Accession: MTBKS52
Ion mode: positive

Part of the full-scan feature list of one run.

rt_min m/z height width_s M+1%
16.61 581.591 4.8e1 4 -
16.61 445.328 3.5e1 6 -
16.61 680.695 3.2e1 3 -
16.61 665.652 3.1e1 5 -
16.61 139.990 2.1e1 5 -
16.61 671.600 2.0e1 5 -
16.61 658.510 1.3e1 4 -
16.61 498.404 1.1e1 5 -
16.62 646.627 5.7e1 13 -
16.62 593.579 5.3e1 15 -
16.62 658.628 3.7e1 4 -
16.62 535.506 2.5e1 5 -
16.62 750.520 2.0e1 7 -
16.62 339.355 1.4e1 5 -
16.62 136.021 1.4e1 3 -
16.62 560.525 3.3e1 2 -
16.62 555.566 3.2e1 5 -
16.62 399.313 3.1e1 5 -
16.62 385.292 2.8e1 5 -
16.62 559.505 2.0e1 4 -
16.62 527.538 1.5e1 5 -
16.63 676.664 5.2e1 4 -
16.63 686.663 3.5e1 4 -
16.63 670.616 3.2e1 11 -
16.63 702.686 2.7e1 5 -
16.63 140.997 9.1e0 10 -
16.64 616.572 5.3e1 3 -
16.64 603.560 3.9e1 7 -
16.64 674.651 3.7e1 4 -
16.64 627.554 3.5e1 3 -
16.64 575.542 3.2e1 6 -
16.64 480.439 2.8e1 3 -
16.64 545.473 2.7e1 6 -
16.64 215.130 9.0e0 4 -
16.65 623.623 4.0e1 5 -
16.65 585.501 3.0e1 5 -
16.65 732.742 2.4e1 6 -
16.65 459.351 2.0e1 10 -
16.65 530.451 1.7e1 3 -
16.65 503.437 1.1e1 4 -
16.66 422.327 2.9e1 5 -
16.66 528.546 2.0e1 7 -
16.66 170.095 1.9e1 4 -
16.67 591.552 5.0e1 3 -
16.67 602.558 5.0e1 5 -
16.67 805.578 4.6e1 3 -
16.67 182.196 4.5e1 13 -
16.67 437.352 4.5e1 4 -
16.67 621.622 4.1e1 5 -
16.67 570.493 3.3e1 6 -
16.67 523.511 2.7e1 6 -
16.68 544.488 2.3e1 11 -
16.68 460.339 8.1e0 3 -
16.68 261.155 3.8e1 5 -
16.68 677.680 2.4e1 7 -
16.68 443.349 2.4e1 3 -
16.68 555.557 2.2e1 4 -
16.68 339.350 1.4e1 4 -
16.68 719.745 1.3e1 4 -
16.69 660.648 5.3e1 8 -
16.69 619.594 5.2e1 12 -
16.69 505.443 1.8e1 6 -
16.69 583.481 1.7e1 6 -
16.69 143.965 1.4e1 4 -
16.69 733.737 1.3e1 6 -
16.69 788.654 8.1e0 5 -
16.70 602.574 5.1e1 10 -
16.70 605.578 4.7e1 5 -
16.70 621.610 4.3e1 7 -
16.70 642.594 3.5e1 5 -
16.70 385.299 3.4e1 5 -
16.70 556.580 2.9e1 7 -
16.70 740.706 2.4e1 2 -
16.70 487.379 2.4e1 8 -
16.70 102.094 2.4e1 8 -
16.70 716.720 2.3e1 4 -
16.70 438.383 2.2e1 5 -
16.70 495.476 1.7e1 7 -
16.70 358.267 1.1e1 3 -
16.71 536.528 4.1e1 12 -
16.71 522.505 3.3e1 7 -
16.71 102.130 3.0e1 11 -
16.71 511.516 1.6e1 4 -
16.71 184.986 1.4e1 5 -
16.72 565.550 4.1e1 4 -
16.72 635.633 4.0e1 6 -
16.72 647.627 3.8e1 14 -
16.72 569.581 3.4e1 3 -
16.72 542.554 3.4e1 4 -
16.72 704.710 3.2e1 3 -
16.72 625.642 2.9e1 10 -
16.72 498.511 2.8e1 3 -
16.72 136.024 1.6e1 5 -
16.73 630.597 5.6e1 3 -
16.73 597.499 2.1e1 5 -
16.73 730.729 2.1e1 4 -
16.73 124.092 1.5e1 4 -
16.73 666.671 4.0e1 8 -
16.73 563.532 3.8e1 4 -
16.73 551.540 3.7e1 4 -
16.73 533.476 2.3e1 4 -
16.73 750.548 1.7e1 5 -
16.73 170.101 1.4e1 4 -
16.74 562.541 5.8e1 18 -
16.74 573.518 3.1e1 3 -
16.74 559.488 2.6e1 4 -
16.74 494.471 2.4e1 3 -
16.75 633.618 4.4e1 9 -
16.75 688.673 3.9e1 3 -
16.75 549.511 3.7e1 4 -
16.75 436.351 3.5e1 3 -
16.75 523.491 3.0e1 4 -
16.75 671.634 2.7e1 5 -
16.75 655.594 2.5e1 6 -
16.75 473.364 2.2e1 5 -
16.75 707.489 1.6e1 9 -
16.75 331.210 1.0e1 9 -
16.76 399.309 2.8e1 2 -
16.76 102.075 2.0e1 4 -
16.76 621.420 1.5e1 6 -
16.76 795.564 8.1e0 4 -
16.77 591.563 4.9e1 3 -
16.77 589.555 3.9e1 11 -
16.77 623.634 3.8e1 3 -
16.77 571.503 2.4e1 5 -
16.77 380.336 1.8e1 7 -
16.78 548.528 4.7e1 7 -
16.78 645.603 3.9e1 5 -
16.78 763.529 2.4e1 7 -
16.78 764.551 2.1e1 6 -
16.78 408.365 1.9e1 5 -
16.78 528.553 1.6e1 4 -
16.79 675.658 4.1e1 2 -
16.79 371.299 3.8e1 9 -
16.79 651.659 3.8e1 11 -
16.79 643.600 3.0e1 7 -
16.79 657.620 2.9e1 5 -
16.79 705.707 2.4e1 3 -
16.79 171.150 9.3e0 7 -
16.79 581.591 5.8e1 8 -
16.79 621.614 5.7e1 4 -
16.79 538.535 5.5e1 6 -
16.79 655.608 3.4e1 5 -
16.79 601.561 3.3e1 3 -
16.79 663.676 3.2e1 3 -
16.79 510.515 2.7e1 6 -
16.79 506.457 1.9e1 6 -
16.79 518.468 1.8e1 6 -
16.79 359.248 1.2e1 5 -
16.80 576.544 5.4e1 7 -
16.80 617.579 4.7e1 12 -
16.80 341.266 1.8e1 3 -
16.80 503.430 1.7e1 5 -
16.80 477.410 1.5e1 3 -
16.81 663.487 3.3e1 9 -
16.81 313.241 3.0e1 11 -
16.81 570.586 3.0e1 4 -
16.81 716.704 2.7e1 4 -
16.81 102.089 2.3e1 8 -
16.81 770.744 1.7e1 5 -
16.82 586.534 3.7e1 3 -
16.82 508.497 3.0e1 4 -
16.82 750.538 2.5e1 3 -
16.82 525.524 2.3e1 2 -
16.82 170.096 1.7e1 4 -
16.82 756.738 1.3e1 6 -
16.83 619.595 3.9e1 4 -
16.83 457.356 2.0e1 7 -
16.84 552.557 5.5e1 3 -
16.84 588.558 5.4e1 8 -
16.84 406.341 4.4e1 12 38
16.84 534.501 3.6e1 7 -
16.84 625.545 1.8e1 4 -
16.84 633.604 5.1e1 3 -
16.84 676.686 4.9e1 3 -
16.84 536.175 4.8e1 6 -
16.84 560.512 4.5e1 13 -
16.84 658.637 4.0e1 5 -
16.84 677.554 2.1e1 4 -
16.84 495.465 2.0e1 7 -
16.84 556.457 1.4e1 4 -
16.85 652.675 4.9e1 8 -
16.85 563.539 3.4e1 5 -
16.85 746.557 1.5e1 4 -
16.86 614.553 5.5e1 3 -
16.86 656.626 4.8e1 6 -
16.86 357.267 4.1e1 13 -
16.86 567.575 3.9e1 5 -
16.86 445.321 3.6e1 6 -
16.86 643.592 3.2e1 4 -
16.87 616.576 5.3e1 6 -
16.87 635.625 4.7e1 6 -
16.87 551.532 4.5e1 8 -
16.87 718.718 3.5e1 8 -
16.87 751.550 1.8e1 6 -
16.87 743.703 1.7e1 5 -
16.87 336.310 1.1e1 2 -
16.88 591.560 5.6e1 10 -
16.88 565.545 4.8e1 11 -
16.88 561.522 3.5e1 5 -
